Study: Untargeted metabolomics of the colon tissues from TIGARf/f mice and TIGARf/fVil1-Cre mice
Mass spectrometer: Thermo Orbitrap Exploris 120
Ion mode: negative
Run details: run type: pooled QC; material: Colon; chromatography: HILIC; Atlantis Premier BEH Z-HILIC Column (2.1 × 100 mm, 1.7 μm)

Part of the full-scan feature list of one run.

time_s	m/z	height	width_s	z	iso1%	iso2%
404	708.0633	3.2e4	3	-	-	-
404	243.0623	2.2e4	26	-	-	-
404	91.0301	2.4e4	8	-	-	-
405	707.9204	3.7e4	6	-	-	-
405	104.0353	2.8e4	43	-	-	-
405	128.0354	4.0e5	6	-	-	-
405	196.9943	8.5e4	131	-	-	-
405	126.9050	1.4e5	1	-	-	-
405	101.0608	1.3e5	7	-	-	-
405	991.4907	8.0e4	2	-	-	-
405	463.0116	3.5e4	16	-	-	-
406	111.0088	1.4e5	18	-	-	-
406	330.9967	3.4e4	18	-	-	-
406	825.7389	2.8e4	2	-	-	-
406	73.0295	1.2e5	2	-	-	-
406	359.9531	6.7e4	36	-	-	-
406	826.4086	3.7e4	3	-	-	-
406	306.0265	4.0e4	50	-	-	-
406	288.9497	3.4e4	17	-	-	-
407	179.0561	4.2e5	2	-	-	-
407	696.9315	2.3e4	7	-	-	-
407	133.0143	3.0e5	4	-	-	-
407	172.9579	1.7e5	27	-	-	-
407	274.9761	7.8e4	46	-	-	-
407	74.0247	2.5e5	9	-	-	-
407	992.0924	4.8e4	6	-	-	-
407	126.9050	1.3e5	2	-	-	-
407	110.0360	3.0e4	16	-	-	-
408	270.9390	3.3e4	13	-	-	-
408	356.9786	1.3e5	45	-	-	-
408	171.0775	2.7e4	35	-	-	-
408	192.9730	5.1e4	28	-	-	-
408	991.0896	3.3e4	8	-	-	-
408	126.9050	1.4e5	2	-	-	-
408	101.9809	4.4e4	13	-	-	-
409	135.0313	4.6e4	3	-	-	-
409	602.9884	3.3e4	12	-	-	-
409	179.0561	4.1e5	2	-	-	-
409	154.9474	2.3e5	4	-	-	-
409	551.0322	1.1e5	68	-	-	-
